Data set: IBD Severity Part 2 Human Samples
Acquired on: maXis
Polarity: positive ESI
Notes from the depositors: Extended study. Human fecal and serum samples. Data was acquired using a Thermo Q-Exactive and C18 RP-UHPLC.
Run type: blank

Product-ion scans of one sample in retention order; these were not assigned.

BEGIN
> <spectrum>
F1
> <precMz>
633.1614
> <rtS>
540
Mass intensity
373.097 0.30
358.065 0.24
357.070 1.00
356.059 0.20
301.066 0.25
285.006 0.20
227.053 0.20
226.041 0.22
223.063 0.33
73.047 0.26
END

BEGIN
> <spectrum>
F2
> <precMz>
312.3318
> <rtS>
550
Mass intensity
184.888 0.45
130.121 0.41
116.105 0.64
107.085 0.38
102.090 1.00
93.069 0.46
83.084 0.34
70.072 0.31
END

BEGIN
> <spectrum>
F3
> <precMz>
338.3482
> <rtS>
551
Mass intensity
135.116 0.52
121.101 0.47
100.075 0.49
97.102 0.74
97.065 0.57
95.086 0.72
93.070 0.64
83.086 1.00
81.070 0.51
69.070 0.74
END

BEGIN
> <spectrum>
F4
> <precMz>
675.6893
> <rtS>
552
Mass intensity
340.355 0.04
339.345 0.27
338.342 1.00
322.317 0.04
321.314 0.22
304.310 0.06
303.305 0.11
135.116 0.05
109.101 0.06
83.086 0.05
END

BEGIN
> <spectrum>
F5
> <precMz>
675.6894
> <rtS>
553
Mass intensity
339.346 0.26
338.343 1.00
322.319 0.08
321.315 0.27
303.304 0.15
149.133 0.04
128.106 0.05
114.091 0.04
111.117 0.06
97.101 0.05
END

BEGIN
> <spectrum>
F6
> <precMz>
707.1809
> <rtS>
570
Mass intensity
371.098 0.64
359.033 0.73
358.064 0.63
357.068 1.00
356.067 0.98
355.072 0.87
299.066 0.69
285.008 0.69
223.063 0.65
123.045 0.67
END

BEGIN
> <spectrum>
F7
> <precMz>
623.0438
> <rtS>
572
Mass intensity
558.018 0.26
541.004 0.20
540.008 1.00
477.990 0.34
475.996 0.18
455.987 0.13
415.976 0.23
393.968 0.17
351.955 0.15
184.888 0.13
END

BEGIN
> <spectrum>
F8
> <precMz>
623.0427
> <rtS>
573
Mass intensity
558.014 0.22
541.002 0.16
540.005 1.00
477.990 0.39
475.986 0.10
457.987 0.07
455.990 0.27
413.975 0.08
393.966 0.12
284.815 0.16
END

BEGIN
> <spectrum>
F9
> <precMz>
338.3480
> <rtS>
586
Mass intensity
121.102 0.69
107.086 0.58
102.091 0.47
100.075 0.59
97.101 0.74
95.086 0.90
93.070 0.52
88.076 0.48
83.085 0.96
69.070 1.00
END

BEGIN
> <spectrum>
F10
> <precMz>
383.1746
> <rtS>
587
Mass intensity
343.371 0.06
341.362 0.40
340.359 1.00
323.147 0.05
209.083 0.07
123.116 0.07
END

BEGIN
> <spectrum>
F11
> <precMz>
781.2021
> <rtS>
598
Mass intensity
373.095 0.28
371.104 0.48
359.032 0.38
357.070 0.62
356.070 0.88
355.073 1.00
299.063 0.59
281.054 0.29
225.057 0.29
223.064 0.38
END

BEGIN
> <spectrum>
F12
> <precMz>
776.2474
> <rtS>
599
Mass intensity
429.088 0.24
372.101 0.21
371.101 0.64
359.029 0.27
357.069 0.36
356.071 0.33
355.071 1.00
299.063 0.43
225.044 0.17
223.065 0.40
END

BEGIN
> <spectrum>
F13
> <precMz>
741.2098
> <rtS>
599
Mass intensity
415.039 0.39
359.028 0.59
355.072 0.32
344.973 0.22
299.062 1.00
281.052 0.41
239.096 0.31
167.055 0.22
149.046 0.28
147.068 0.21
END

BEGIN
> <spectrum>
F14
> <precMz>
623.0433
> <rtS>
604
Mass intensity
558.015 0.33
541.016 0.09
540.007 1.00
477.991 0.47
475.994 0.44
455.985 0.18
415.965 0.13
413.981 0.12
393.974 0.24
373.962 0.14
END

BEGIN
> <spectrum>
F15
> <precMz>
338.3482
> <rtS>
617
Mass intensity
114.091 0.39
109.101 0.41
107.086 0.42
97.102 0.90
97.065 0.47
95.086 0.58
93.070 0.40
83.086 1.00
81.070 0.60
69.070 0.63
END

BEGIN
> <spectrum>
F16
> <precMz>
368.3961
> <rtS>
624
Mass intensity
309.134 0.35
237.117 0.33
228.229 0.26
142.122 0.26
123.081 0.32
121.104 0.36
114.092 0.27
102.091 1.00
88.076 0.45
79.055 0.29
END

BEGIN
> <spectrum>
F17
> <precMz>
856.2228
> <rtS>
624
Mass intensity
856.212 1.00
429.082 0.20
372.102 0.17
371.103 0.25
361.032 0.17
358.069 0.19
357.068 0.39
356.069 0.35
355.071 0.31
223.064 0.17
END

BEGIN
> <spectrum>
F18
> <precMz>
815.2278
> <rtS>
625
Mass intensity
415.034 0.16
359.029 0.15
357.066 0.16
356.071 0.29
355.070 1.00
299.059 0.27
281.054 0.12
239.094 0.34
221.086 0.11
149.045 0.12
END

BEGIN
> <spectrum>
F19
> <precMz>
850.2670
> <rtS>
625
Mass intensity
445.120 0.16
429.090 0.30
372.102 0.24
371.104 0.58
359.030 0.22
357.068 0.25
356.071 0.34
355.070 1.00
299.064 0.22
223.064 0.22
END

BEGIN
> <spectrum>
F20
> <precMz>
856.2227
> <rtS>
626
Mass intensity
431.089 0.41
429.096 0.44
373.099 0.93
372.105 0.42
371.101 0.72
357.068 0.97
356.071 0.92
355.072 1.00
301.063 0.46
299.060 0.53
END

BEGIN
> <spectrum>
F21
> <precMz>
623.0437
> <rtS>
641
Mass intensity
621.359 0.10
619.470 0.14
558.018 0.21
540.005 1.00
477.990 0.29
457.984 0.09
455.984 0.11
415.982 0.14
413.979 0.11
331.954 0.10
END

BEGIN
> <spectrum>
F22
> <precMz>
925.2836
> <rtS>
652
Mass intensity
445.122 0.24
430.095 0.24
429.089 0.36
373.102 0.18
372.099 0.25
371.103 0.59
359.029 0.19
356.072 0.30
355.070 1.00
223.066 0.16
END

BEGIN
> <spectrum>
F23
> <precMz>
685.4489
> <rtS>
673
Mass intensity
685.436 1.00
END

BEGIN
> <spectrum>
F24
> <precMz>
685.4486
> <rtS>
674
Mass intensity
685.436 1.00
END

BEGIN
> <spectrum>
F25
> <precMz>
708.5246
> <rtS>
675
Mass intensity
665.465 0.14
664.457 0.34
663.454 1.00
609.406 0.09
608.395 0.50
607.389 0.86
552.333 0.29
551.331 0.72
496.266 0.12
495.265 0.42
END

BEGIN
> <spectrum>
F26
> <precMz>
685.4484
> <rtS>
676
Mass intensity
685.437 1.00
END

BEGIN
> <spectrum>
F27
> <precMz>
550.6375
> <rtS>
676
Mass intensity
550.631 1.00
452.221 0.06
288.147 0.06
267.126 0.07
265.099 0.08
205.083 0.06
177.090 0.08
123.040 0.12
103.015 0.10
80.949 0.09
END

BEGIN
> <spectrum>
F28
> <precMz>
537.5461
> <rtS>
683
Mass intensity
333.003 0.07
323.157 0.06
299.311 0.10
283.284 0.23
282.281 1.00
281.297 0.14
216.920 0.08
181.085 0.07
148.980 0.08
90.976 0.08
END

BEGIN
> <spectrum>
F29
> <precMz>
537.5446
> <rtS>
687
Mass intensity
299.304 0.30
283.286 0.18
282.280 1.00
281.293 0.08
256.264 0.07
237.116 0.07
211.093 0.07
164.077 0.10
90.979 0.11
80.948 0.09
END

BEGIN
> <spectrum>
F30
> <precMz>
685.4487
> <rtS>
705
Mass intensity
683.618 0.25
342.875 0.29
325.165 0.26
226.944 0.60
216.923 1.00
161.020 0.30
158.964 0.44
90.975 0.25
82.944 0.26
80.948 0.30
END
